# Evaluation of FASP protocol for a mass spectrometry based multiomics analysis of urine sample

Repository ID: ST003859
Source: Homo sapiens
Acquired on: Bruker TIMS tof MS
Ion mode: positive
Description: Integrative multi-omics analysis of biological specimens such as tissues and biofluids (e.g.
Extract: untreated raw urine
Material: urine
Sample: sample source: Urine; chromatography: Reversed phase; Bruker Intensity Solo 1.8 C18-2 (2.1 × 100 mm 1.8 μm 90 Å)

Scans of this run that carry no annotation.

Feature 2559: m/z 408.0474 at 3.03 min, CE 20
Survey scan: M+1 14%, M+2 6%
287.0176	46
274.0654	51
271.0714	63
258.0707	69
257.1065	44
247.0132	42
243.0446	69
232.0577	24
228.0840	54
221.0596	71
212.0764	63
205.1108	24
170.0254	46
163.0491	64
160.1160	54
110.0575	58
73.0313	100
70.0271	46

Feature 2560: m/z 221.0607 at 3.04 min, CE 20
202.1183	14
202.1053	17
179.0790	18
158.0599	24
152.1039	13
148.0573	26
147.0280	26
132.0414	16
130.0480	18
127.0828	19
120.0401	16
71.0590	71
71.0487	25
70.0641	100
68.0486	27
53.0389	26
45.0329	19
41.0390	35

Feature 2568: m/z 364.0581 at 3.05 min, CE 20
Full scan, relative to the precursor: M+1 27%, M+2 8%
319.1459	55
189.0445	59
176.0893	59
165.0514	51
161.9423	51
143.0466	81
143.0326	100
136.0711	88
133.0998	59
124.9881	47
123.0437	68
114.0636	50
102.9492	81
85.0244	73
84.0436	92
83.0707	72
68.0486	61
43.0165	69

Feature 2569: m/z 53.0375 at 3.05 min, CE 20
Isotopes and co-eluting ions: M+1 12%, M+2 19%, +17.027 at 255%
50.6658	13
43.9901	100
42.0377	13

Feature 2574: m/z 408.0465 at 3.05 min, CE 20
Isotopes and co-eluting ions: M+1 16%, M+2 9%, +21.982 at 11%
271.0450	68
212.0795	71
195.9917	70
166.9629	59
145.0468	77
140.9986	100
140.0127	57
132.0433	91
128.0677	43
127.9520	61
115.9399	66
88.9915	16
85.0276	91
82.8761	16
71.0104	16
62.9264	16
46.0727	46
40.0571	18

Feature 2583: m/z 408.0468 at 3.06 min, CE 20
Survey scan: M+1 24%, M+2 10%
232.9611	65
204.0829	68
200.8738	14
183.0780	14
180.1845	14
169.1967	14
165.9531	62
159.0655	14
152.0364	14
148.0360	14
138.0885	38
129.9672	60
129.8740	76
114.9570	14
110.0427	14
103.0368	100
100.0200	14
79.0928	14

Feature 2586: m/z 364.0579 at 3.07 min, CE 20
345.1925	25
250.0681	46
245.0581	51
226.1153	40
203.0445	58
188.0106	35
185.1236	26
182.0846	26
182.0549	60
177.9970	69
174.0470	100
167.0446	50
165.0491	90
146.0253	79
138.0794	90
136.0741	58
123.0420	64
101.0079	35

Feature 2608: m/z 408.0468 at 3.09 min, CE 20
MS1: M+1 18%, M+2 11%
349.0033	63
243.0419	43
234.9708	63
211.0662	93
207.2549	35
206.1947	15
189.1156	15
175.7896	15
174.0164	50
172.1369	15
146.9956	53
137.9980	70
136.0739	58
129.9600	15
124.1354	15
121.0240	80
111.9570	100
42.9310	15

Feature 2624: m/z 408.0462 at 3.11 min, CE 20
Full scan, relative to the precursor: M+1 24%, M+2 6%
349.0246	59
255.1442	71
247.0969	36
243.0407	33
220.1566	13
215.9678	48
211.0751	54
204.1095	100
185.1937	13
170.1630	13
140.0161	57
138.9546	13
137.9929	13
137.0234	13
131.0496	54
130.9995	57
128.1459	13
94.0172	51

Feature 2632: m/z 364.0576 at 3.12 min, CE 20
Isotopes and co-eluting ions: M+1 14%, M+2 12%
262.9947	47
243.0389	72
225.1123	34
221.0512	42
202.0495	32
183.0848	41
182.0772	32
177.9962	85
165.0513	75
152.0447	35
140.0148	34
136.0740	100
136.0359	99
120.0106	40
119.0487	86
100.0188	39
55.0157	60
47.9893	37

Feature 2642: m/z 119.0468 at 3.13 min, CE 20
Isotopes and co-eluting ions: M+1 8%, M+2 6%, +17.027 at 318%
106.8511	5
101.9565	5
67.0527	6
65.0373	100
52.9967	7
44.9782	20

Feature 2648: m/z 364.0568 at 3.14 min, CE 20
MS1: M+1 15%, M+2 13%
301.0498	59
275.0102	64
273.0497	67
247.0505	55
197.0015	50
185.0778	41
182.0779	55
176.0875	100
168.9577	85
164.0594	59
148.0415	62
142.0289	73
141.0169	73
136.0705	79
123.0625	58
123.0414	42
96.0427	58
44.0485	97

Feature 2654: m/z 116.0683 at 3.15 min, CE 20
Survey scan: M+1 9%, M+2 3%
101.2878	9
101.0112	9
91.1498	9
90.7466	9
88.7634	9
69.2886	9
68.3083	9
67.4665	9
66.1280	9
58.9943	100
50.3731	9
49.7293	9
46.7345	10
45.6673	9

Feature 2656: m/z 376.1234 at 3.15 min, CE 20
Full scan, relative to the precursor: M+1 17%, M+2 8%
269.0593	21
260.1924	14
211.0759	50
204.0588	24
201.9514	19
201.0963	13
182.0819	18
136.0749	23
135.0284	16
134.0243	100
127.0596	16
112.0880	25
110.0679	20
110.0332	26
107.0458	16
98.0287	18
88.0202	16
44.0495	29

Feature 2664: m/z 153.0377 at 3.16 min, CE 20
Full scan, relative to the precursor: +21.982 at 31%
109.9240	20
106.0597	20
101.8771	20
84.0436	82
69.0451	100

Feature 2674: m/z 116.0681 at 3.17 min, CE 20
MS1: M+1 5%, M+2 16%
102.3123	19
102.2614	19
87.3652	17
70.0642	100
64.1718	17
50.9168	17
50.1659	17
42.0377	17

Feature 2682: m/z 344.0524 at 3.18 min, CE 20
280.1124	74
279.1657	67
228.9989	51
171.0607	51
169.0568	78
169.0341	100
165.0500	48
153.0617	66
153.0379	66
152.0289	61
150.0885	69
150.0542	42
136.0755	47
124.0500	73
98.9729	72
73.0288	47
72.0795	56
45.0324	69

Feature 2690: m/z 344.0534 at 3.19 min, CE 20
344.0533	71
326.1160	43
298.1265	68
253.0427	60
228.0909	49
215.0144	100
196.0470	43
171.0724	51
171.0585	39
171.0234	49
170.0393	61
169.0576	41
169.0328	45
168.0456	47
166.0567	58
152.0304	81
114.0535	52
43.0198	55

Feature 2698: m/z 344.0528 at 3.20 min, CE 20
344.0569	52
327.1191	22
326.1183	24
326.0398	22
294.0224	24
283.2562	29
194.0806	25
169.0589	100
167.1158	23
158.0542	37
153.0383	42
150.0893	22
147.0602	34
136.0725	31
122.0919	24
113.0208	21
63.1637	21
45.0343	27

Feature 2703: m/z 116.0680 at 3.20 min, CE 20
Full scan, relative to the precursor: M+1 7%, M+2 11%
114.2940	20
108.7834	20
104.1134	20
93.2931	20
90.2756	20
86.1778	20
75.2819	20
70.5159	20
60.9881	100
57.7344	20
56.0828	20
43.2281	20
40.3910	20

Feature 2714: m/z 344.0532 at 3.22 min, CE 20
344.0503	100
308.1179	46
284.0027	47
283.2587	41
256.1201	45
235.9045	51
211.0348	59
169.0587	98
168.0970	63
167.0897	65
151.0709	69
149.0414	57
141.1593	58
141.0372	42
132.0084	48
126.0519	53
55.0169	45
45.0322	77

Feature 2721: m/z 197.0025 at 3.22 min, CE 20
171.0866	73
168.0905	100
162.0538	24
156.0612	84
150.0632	18
141.1363	64
138.0737	89
126.0529	73
109.0077	84
95.0612	73
79.0508	62
56.9643	36
56.0486	67
51.0000	33
46.0362	87
41.0381	76

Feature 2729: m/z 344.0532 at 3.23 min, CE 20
344.0524	100
283.1060	22
229.0342	29
215.0141	25
212.0514	15
209.0658	16
170.0395	52
169.0569	41
168.9553	22
165.0538	38
152.0286	42
150.0888	31
126.0884	22
122.0571	20
119.0453	17
109.0460	27
72.9599	20
45.0326	54

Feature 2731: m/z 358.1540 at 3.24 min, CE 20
339.1215	15
299.1190	25
271.9931	21
259.7798	5
183.0672	26
182.1271	86
168.0679	21
166.0625	23
165.0495	35
162.0631	25
148.0361	100
136.0728	52
133.0614	22
120.0423	71
116.0665	28
112.0850	34
109.0739	27
43.0534	50

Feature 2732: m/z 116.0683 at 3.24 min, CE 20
111.9004	20
89.9414	20
69.8944	20
61.0381	100
45.9396	20

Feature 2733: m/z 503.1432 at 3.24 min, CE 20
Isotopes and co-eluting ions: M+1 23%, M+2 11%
413.0423	17
353.0906	16
322.0699	55
315.1736	24
304.0634	32
286.0530	27
224.1079	18
222.0424	16
212.0541	19
183.0769	32
182.0771	100
166.0872	18
165.0512	52
136.0725	63
130.0481	19
123.0419	20
119.0452	39
115.0833	23

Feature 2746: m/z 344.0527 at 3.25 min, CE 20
344.0529	84
215.0144	46
197.0043	48
170.0389	100
169.0737	27
169.0550	67
168.1006	15
167.6280	21
166.1200	20
152.0291	35
150.0895	60
132.0774	32
123.0664	34
95.0473	37
86.0581	19
68.0484	33
50.3120	25
45.0331	23

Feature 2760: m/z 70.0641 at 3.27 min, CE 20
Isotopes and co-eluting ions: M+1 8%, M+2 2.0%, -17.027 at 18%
70.0631	100
68.1706	6
68.1395	6
66.4197	6
58.9251	6
53.7545	6
44.0525	24
43.6258	6
41.0129	36

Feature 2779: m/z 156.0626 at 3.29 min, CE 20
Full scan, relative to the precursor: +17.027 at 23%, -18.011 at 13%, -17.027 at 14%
126.9495	7
111.0526	24
84.0548	59
73.0714	7
72.9355	40
68.9968	37
68.0347	28
57.0191	31
56.0486	28
56.0253	28
44.0168	32
43.0277	100
40.0064	7

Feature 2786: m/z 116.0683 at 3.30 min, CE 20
110.3100	53
104.7157	53
82.7288	53
77.6568	53
74.5446	53
70.6110	53
65.5083	53
61.5698	53
56.9180	53
55.9328	100
53.6946	59
51.5806	53
49.5533	53
45.8118	53
43.8441	53
42.2152	53
40.3571	53

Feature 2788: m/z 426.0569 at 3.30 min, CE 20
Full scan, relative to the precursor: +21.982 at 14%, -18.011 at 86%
275.0132	100
243.0419	54
193.0524	39
179.9952	29
177.9948	26
170.0225	26
157.1026	24
144.0508	24
140.0147	68
138.0629	34
137.0415	32
136.0376	26
131.9926	25
120.0102	28
114.0473	25
113.0558	32
110.0695	28
57.0672	25

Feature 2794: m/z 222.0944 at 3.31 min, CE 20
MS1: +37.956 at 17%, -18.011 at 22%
222.0942	36
203.7756	8
187.7994	8
166.0691	42
165.0619	100
147.0639	29
105.0454	37
92.9685	8
80.0183	51
72.9117	8
66.9074	8
44.0360	46
43.0228	30

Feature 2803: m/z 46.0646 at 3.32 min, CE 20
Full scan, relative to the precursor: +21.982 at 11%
43.1289	100
40.4950	100

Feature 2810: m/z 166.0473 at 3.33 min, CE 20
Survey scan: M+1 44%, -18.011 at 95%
149.0458	100
123.9674	10
83.0321	10
77.0734	10
67.0272	73
53.0381	39
50.0137	88

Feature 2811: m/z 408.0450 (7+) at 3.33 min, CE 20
308.0432	56
289.0415	54
261.0272	35
230.9649	43
209.0895	41
184.9456	68
182.0626	48
159.1106	63
156.0610	41
155.1143	49
154.0705	34
144.0608	47
140.0126	37
138.0526	100
126.8808	52
111.8789	42
84.0460	51
44.0483	38

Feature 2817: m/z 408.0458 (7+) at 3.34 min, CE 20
602.5780	18
548.0285	16
543.9446	16
539.4890	16
506.8222	16
497.7694	16
326.1559	55
301.0210	21
288.9243	18
288.0988	59
245.0581	80
236.1167	75
197.0054	64
177.9953	66
169.0657	57
138.6694	30
138.0538	70
119.0488	100

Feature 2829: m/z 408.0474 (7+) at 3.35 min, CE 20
572.2389	91
289.0390	54
256.0949	61
243.0390	93
216.0479	58
205.1169	49
202.1180	54
195.0730	54
174.9548	66
170.9967	97
170.0238	51
144.0629	52
131.9895	69
123.0418	70
119.0541	93
86.0946	48
71.0844	63
70.0654	100

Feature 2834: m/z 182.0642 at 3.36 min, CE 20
155.4851	4
154.0693	100
123.0435	18
113.0423	16
110.0326	17
91.0508	7
84.0537	27
71.0476	24
69.9992	16
69.0432	14
65.0362	23
53.0366	27
51.0220	25
42.0336	45

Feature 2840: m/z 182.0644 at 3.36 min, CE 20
182.0631	41
165.0982	36
155.0733	20
154.0692	48
137.0437	36
136.0721	66
126.0730	25
124.0479	32
89.0850	6
69.0426	30
65.0371	22
55.0589	26
43.0288	100
43.0165	37
42.0330	50
40.0173	15

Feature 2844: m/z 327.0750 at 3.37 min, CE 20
262.1436	27
237.0874	28
229.1167	54
196.1063	88
196.0474	65
180.0211	14
107.0688	62
71.0832	69
60.0443	63
55.9335	28
55.0168	62
54.9946	14
46.0651	56
45.0323	100

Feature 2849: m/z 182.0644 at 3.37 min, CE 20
155.0717	48
154.0746	100
134.0427	30
127.0589	28
126.0743	39
119.0479	50
113.0439	32
108.0438	25
101.0681	7
60.0537	50
56.0489	30
55.0388	21
55.0296	72
44.0346	30
43.0288	43
43.0173	26
42.0321	8

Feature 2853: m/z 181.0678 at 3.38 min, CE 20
174.8531	8
154.0709	100
134.0573	37
127.1090	8
126.1698	9
120.9307	8
117.0663	8
111.0439	50
95.9625	8
81.9245	8
53.0127	13
43.0401	31

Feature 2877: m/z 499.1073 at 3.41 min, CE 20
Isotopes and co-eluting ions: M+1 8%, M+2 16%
425.0855	36
424.0760	35
364.0557	27
345.1093	41
303.0608	30
259.0052	29
258.0506	40
222.0170	36
219.0925	37
210.1339	34
201.9890	32
177.0314	36
146.0591	49
142.0793	48
140.0131	28
130.0477	100
114.0635	40
47.0711	48

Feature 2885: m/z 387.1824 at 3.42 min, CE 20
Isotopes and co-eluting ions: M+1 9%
387.1849	100
369.1675	58
341.1727	38
324.1516	36
293.0269	42
211.0620	25
207.2091	34
202.1041	19
195.1172	61
194.0755	42
184.9523	51
182.0625	53
181.0564	42
167.1177	55
164.1078	51
154.0616	20
111.0064	33
97.1022	11

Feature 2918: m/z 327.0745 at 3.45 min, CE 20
327.0760	100
310.0802	72
290.0014	35
287.0680	33
210.0216	36
199.0404	48
180.0219	36
177.2674	31
175.9918	51
175.0360	35
170.0417	46
163.1206	55
136.0739	54
123.0883	54
120.0903	40
57.0428	43
45.0328	68
40.0245	48

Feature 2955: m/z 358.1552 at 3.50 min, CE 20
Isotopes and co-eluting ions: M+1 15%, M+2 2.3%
358.1572	4
324.0658	11
183.1294	10
182.1251	100
167.0529	5
164.1155	8
149.0413	7
148.0362	75
126.0532	4
120.0417	9
112.0838	12
95.0586	27
43.0171	4
41.0383	5

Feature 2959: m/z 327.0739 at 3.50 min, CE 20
288.0295	52
285.0622	37
232.0343	57
223.0066	54
186.0591	55
180.0997	76
180.0225	64
150.0890	28
149.0396	54
148.0373	85
131.0675	72
57.0532	45
56.9656	63
45.0321	97
42.0089	39
41.0381	100

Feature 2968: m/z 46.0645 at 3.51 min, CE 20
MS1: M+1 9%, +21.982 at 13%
41.1618	100

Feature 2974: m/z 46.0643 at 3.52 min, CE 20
43.1207	100
41.8829	100

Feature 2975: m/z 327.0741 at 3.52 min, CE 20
327.0759	32
308.1265	11
260.0615	18
206.0485	21
198.0350	28
180.0498	18
165.0501	25
150.0528	30
148.0374	21
131.0485	29
102.0531	28
97.8999	6
87.0609	22
70.0649	23
53.0369	30
45.0322	100
40.9612	21

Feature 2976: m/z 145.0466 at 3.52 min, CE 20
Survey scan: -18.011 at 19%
142.1034	20
116.9439	20
112.0368	20
112.0069	20
103.9082	20
84.0799	49
46.9766	20
44.9961	100

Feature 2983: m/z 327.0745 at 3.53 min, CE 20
281.0892	28
264.0837	24
226.9928	32
199.0669	36
198.0326	54
197.0384	24
166.0267	40
154.0699	35
150.0412	21
148.0399	29
98.0584	50
89.0582	18
45.0328	100
44.0481	29

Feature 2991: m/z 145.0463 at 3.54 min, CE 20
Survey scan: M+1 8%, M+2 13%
128.0566	100
97.8844	17
89.9623	17
65.9071	17
61.0124	17
57.9639	17
45.0324	93

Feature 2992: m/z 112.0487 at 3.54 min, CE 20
94.0537	15
94.0382	77
69.0436	100
68.9974	88
58.9938	98
43.0269	85

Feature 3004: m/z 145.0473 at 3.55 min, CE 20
84.0792	100
73.0728	11
65.9288	11
60.9891	11

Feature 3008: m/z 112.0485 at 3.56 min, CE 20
43.0277	100

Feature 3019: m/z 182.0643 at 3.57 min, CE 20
154.0978	35
154.0706	100
150.0409	25
138.0647	14
137.0436	23
126.0749	38
123.1151	23
113.0443	19
95.0566	16
59.0250	22
55.0283	17
43.0277	19
42.0342	25
41.0380	32

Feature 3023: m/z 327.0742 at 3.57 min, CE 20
327.0740	33
248.0577	40
230.1361	35
183.0991	55
168.0271	26
164.0714	36
155.0822	58
148.0377	100
137.0674	41
97.0066	34
71.0848	50
57.0689	69
46.0641	37
45.0322	99

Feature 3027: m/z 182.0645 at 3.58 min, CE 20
158.2419	5
155.0752	13
154.0715	30
142.0569	11
140.0421	16
126.0761	15
124.0479	26
122.6218	4
101.8454	4
95.0212	23
84.0529	39
57.0436	33
56.0484	19
55.0285	23
54.0335	15
43.0286	53
42.0328	100
41.0376	18

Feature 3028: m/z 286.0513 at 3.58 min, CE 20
250.0690	49
207.0716	43
197.0914	36
162.0527	44
142.0864	41
134.0205	47
127.0486	90
116.0684	100
110.0578	47
102.0530	53
61.0262	47
57.0328	32
56.9667	32
43.0165	46

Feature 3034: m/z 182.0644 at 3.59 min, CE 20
182.0648	30
169.0395	22
155.0739	36
154.0713	42
142.0586	20
140.0391	18
138.0641	34
137.0708	20
124.0479	20
97.0481	20
71.0459	34
69.0437	82
57.0435	25
56.0484	25
55.0283	79
43.0287	78
42.0338	100
41.0219	29

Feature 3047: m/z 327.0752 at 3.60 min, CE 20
327.0739	17
309.0651	17
263.1034	11
259.0582	16
256.0336	19
251.1342	20
209.9805	16
209.0116	37
198.0363	14
178.9794	16
139.1177	5
139.0041	21
45.0338	100
44.0566	30
43.0541	23

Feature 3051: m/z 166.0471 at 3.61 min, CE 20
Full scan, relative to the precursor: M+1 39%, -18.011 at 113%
156.1138	17
145.8222	17
124.9212	17
124.9071	17
102.8966	17
96.9412	17
43.0280	74
40.0184	100

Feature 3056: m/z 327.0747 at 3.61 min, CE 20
327.0740	79
282.0927	19
255.9841	52
234.0222	43
228.9382	57
200.0330	40
195.0228	16
183.0735	65
177.1115	78
132.9007	86
130.9992	70
126.9548	59
115.0394	97
67.0386	100
61.0261	94
52.9380	62
45.0322	83

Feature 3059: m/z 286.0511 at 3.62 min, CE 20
269.1110	39
250.0655	36
239.1160	38
194.0422	100
185.0634	76
145.0599	32
144.0962	39
139.9972	28
126.0854	44
112.0469	46
108.0601	43
73.0623	43
72.0434	39
71.0685	32
59.0473	43
57.0700	42
43.0535	87
43.0184	59

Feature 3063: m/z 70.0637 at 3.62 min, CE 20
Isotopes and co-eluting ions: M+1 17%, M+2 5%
70.0625	81
67.5905	17
66.0794	17
65.5083	17
62.6873	17
56.4931	17
56.0557	17
45.4402	17
42.6678	17
42.0334	100

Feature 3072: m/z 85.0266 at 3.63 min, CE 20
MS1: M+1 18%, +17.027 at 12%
85.0272	100
65.9288	18
60.0793	18
53.0676	18
52.9258	18

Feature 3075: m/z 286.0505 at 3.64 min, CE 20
185.0632	100
181.0719	43
169.0128	84
154.0859	13
140.0444	34
134.6667	14
116.0702	56
99.0177	55
79.8634	13
71.0133	47
70.0664	51
65.9647	52
61.0392	53
55.0538	90
46.0363	86
45.0434	16
43.0524	71
41.5824	12

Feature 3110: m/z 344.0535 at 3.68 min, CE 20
295.0372	32
269.9651	30
256.0869	38
182.0647	31
181.0692	30
170.0497	34
170.0389	87
168.0615	41
167.0545	37
164.0734	38
154.0741	49
152.0304	100
150.0916	36
150.0433	50
149.0416	59
53.0375	66
45.0336	68
43.0173	41

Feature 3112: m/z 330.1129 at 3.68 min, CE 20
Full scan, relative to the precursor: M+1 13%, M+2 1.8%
330.1166	9
313.2740	9
255.0697	10
243.0015	8
239.1356	13
231.0123	11
200.0521	13
169.0925	7
166.0692	13
154.0832	42
137.0753	12
136.0737	100
127.0487	7
114.9857	13
108.0421	26
57.0722	16

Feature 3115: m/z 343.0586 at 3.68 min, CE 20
327.1160	22
282.2736	29
215.0126	17
199.0673	24
169.0335	29
168.0996	65
167.0266	28
151.0918	37
150.0893	43
148.0372	100
137.0783	24
124.0476	19
121.0483	16
120.0817	19
120.0419	44
112.0480	23
61.0385	34
43.0238	35

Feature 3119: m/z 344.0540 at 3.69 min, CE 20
344.0543	95
284.0316	71
280.1153	45
247.1766	43
170.0383	49
169.0581	45
168.0975	100
168.0598	46
167.0307	67
152.0291	31
151.0497	37
149.0395	41
137.0880	31
132.0092	43
123.0537	41
112.0472	47
61.0392	46
56.0487	58

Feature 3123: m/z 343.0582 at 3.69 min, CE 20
186.0520	20
170.0399	31
168.0974	31
167.0529	19
167.0305	23
166.0446	20
152.0304	27
150.0415	24
149.0379	30
148.0377	100
120.0438	18
81.0691	23
74.0596	18
62.0592	26
57.0688	23
57.0331	20
45.0328	47
44.0474	24

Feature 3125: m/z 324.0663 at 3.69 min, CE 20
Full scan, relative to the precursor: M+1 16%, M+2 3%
149.0401	8
148.0366	100
130.0543	4
120.0428	11
41.0371	5
